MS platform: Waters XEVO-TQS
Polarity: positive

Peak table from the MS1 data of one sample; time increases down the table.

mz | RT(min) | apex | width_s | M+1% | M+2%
60.228 | 2.26 | 2.3e7 | 14 | - | -
147.326 | 2.26 | 2.3e7 | 16 | - | -
145.469 | 2.26 | 2.1e7 | 14 | - | -
60.356 | 2.26 | 1.8e7 | 12 | - | -
59.459 | 2.26 | 1.5e7 | 14 | - | -
161.992 | 2.26 | 1.2e7 | 88 | - | -
162.120 | 2.26 | 1.2e7 | 84 | - | -
161.799 | 2.26 | 1.1e7 | 84 | - | -
161.607 | 2.26 | 1.1e7 | 37 | - | -
56.129 | 2.26 | 8.9e6 | 14 | - | -
145.533 | 2.26 | 8.8e6 | 16 | - | -
144.316 | 2.26 | 8.7e6 | 12 | - | -
60.420 | 2.26 | 8.6e6 | 12 | - | -
146.238 | 2.26 | 7.5e6 | 16 | - | -
180.307 | 2.26 | 6.9e6 | 14 | - | -
163.721 | 2.26 | 6.8e6 | 41 | - | -
144.252 | 2.26 | 6.7e6 | 16 | - | -
144.188 | 2.26 | 6.1e6 | 24 | - | -
279.562 | 2.26 | 6.0e6 | 16 | - | -
147.519 | 2.26 | 6.0e6 | 12 | - | -
146.110 | 2.26 | 5.9e6 | 14 | - | -
146.174 | 2.26 | 5.7e6 | 18 | - | -
145.853 | 2.26 | 5.5e6 | 27 | - | -
179.794 | 2.26 | 5.3e6 | 61 | - | -
164.361 | 2.26 | 5.0e6 | 22 | - | -
145.597 | 2.26 | 4.6e6 | 22 | - | -
164.425 | 2.26 | 4.2e6 | 20 | - | -
60.676 | 2.26 | 3.7e6 | 10 | - | -
336.743 | 2.26 | 3.4e6 | 10 | - | -
189.208 | 2.26 | 3.0e6 | 20 | - | -
178.001 | 2.26 | 2.7e6 | 20 | - | -
337.511 | 2.26 | 2.7e6 | 55 | - | -
150.400 | 2.26 | 2.6e6 | 18 | - | -
183.701 | 2.26 | 2.3e6 | 12 | - | -
145.341 | 2.29 | 5.1e7 | 16 | - | -
145.405 | 2.29 | 3.2e7 | 16 | - | -
58.755 | 2.29 | 3.0e7 | 16 | - | -
59.972 | 2.29 | 2.8e7 | 16 | - | -
60.036 | 2.29 | 2.7e7 | 16 | - | -
59.331 | 2.29 | 2.6e7 | 12 | - | -
60.292 | 2.29 | 2.3e7 | 14 | - | -
59.587 | 2.29 | 2.0e7 | 12 | - | -
59.395 | 2.29 | 2.0e7 | 14 | - | -
58.563 | 2.29 | 1.9e7 | 16 | - | -
147.390 | 2.29 | 1.8e7 | 14 | - | -
59.523 | 2.29 | 1.5e7 | 12 | - | -
144.381 | 2.29 | 1.5e7 | 63 | - | -
161.927 | 2.29 | 1.3e7 | 59 | - | -
161.735 | 2.29 | 1.2e7 | 67 | - | -
476.004 | 2.29 | 1.1e7 | 14 | - | -
147.454 | 2.29 | 1.1e7 | 14 | - | -
476.068 | 2.29 | 9.4e6 | 12 | - | -
55.937 | 2.29 | 7.9e6 | 12 | - | -
476.132 | 2.29 | 7.8e6 | 18 | - | -
127.986 | 2.29 | 7.4e6 | 59 | - | -
58.434 | 2.29 | 7.1e6 | 12 | - | -
476.260 | 2.29 | 6.3e6 | 20 | - | -
146.046 | 2.29 | 6.2e6 | 24 | - | -
476.196 | 2.29 | 6.2e6 | 18 | - | -
145.661 | 2.29 | 6.1e6 | 14 | - | -
476.581 | 2.29 | 5.8e6 | 16 | - | -
61.060 | 2.29 | 5.8e6 | 10 | - | -
55.616 | 2.29 | 5.3e6 | 31 | - | -
476.517 | 2.29 | 5.3e6 | 16 | - | -
234.354 | 2.29 | 4.4e6 | 37 | - | -
173.647 | 2.29 | 4.4e6 | 37 | - | -
144.124 | 2.29 | 4.2e6 | 14 | - | -
476.645 | 2.29 | 3.8e6 | 18 | - | -
227.630 | 2.29 | 3.6e6 | 51 | - | -
236.403 | 2.29 | 3.4e6 | 37 | - | -
150.208 | 2.29 | 3.3e6 | 14 | - | -
222.443 | 2.29 | 3.2e6 | 8 | - | -
128.947 | 2.29 | 2.7e6 | 22 | - | -
453.403 | 2.33 | 5.5e7 | 10 | - | -
453.211 | 2.33 | 5.5e7 | 10 | - | -
453.339 | 2.33 | 5.5e7 | 10 | - | -
453.467 | 2.33 | 5.4e7 | 10 | - | -
453.275 | 2.33 | 5.4e7 | 10 | - | -
453.531 | 2.33 | 5.4e7 | 10 | - | -
453.595 | 2.33 | 5.3e7 | 10 | - | -
453.019 | 2.33 | 5.2e7 | 10 | - | -
453.083 | 2.33 | 5.1e7 | 10 | - | -
453.147 | 2.33 | 5.1e7 | 10 | - | -
452.955 | 2.33 | 4.8e7 | 10 | - | -
453.659 | 2.33 | 4.3e7 | 10 | - | -
453.723 | 2.33 | 3.9e7 | 10 | - | -
453.915 | 2.33 | 3.8e7 | 10 | - | -
58.947 | 2.33 | 3.8e7 | 14 | - | -
452.891 | 2.33 | 3.7e7 | 10 | - | -
59.139 | 2.33 | 3.6e7 | 16 | - | -
58.691 | 2.33 | 3.0e7 | 16 | - | -
59.908 | 2.33 | 2.7e7 | 16 | - | -
454.043 | 2.33 | 2.4e7 | 10 | - | -
59.651 | 2.33 | 2.1e7 | 16 | - | -
475.108 | 2.33 | 2.0e7 | 8 | - | -
454.299 | 2.33 | 1.8e7 | 8 | - | -
511.923 | 2.33 | 1.7e7 | 6 | - | -
454.427 | 2.33 | 1.6e7 | 10 | - | -
475.492 | 2.33 | 1.6e7 | 8 | - | -
475.236 | 2.33 | 1.5e7 | 8 | - | -
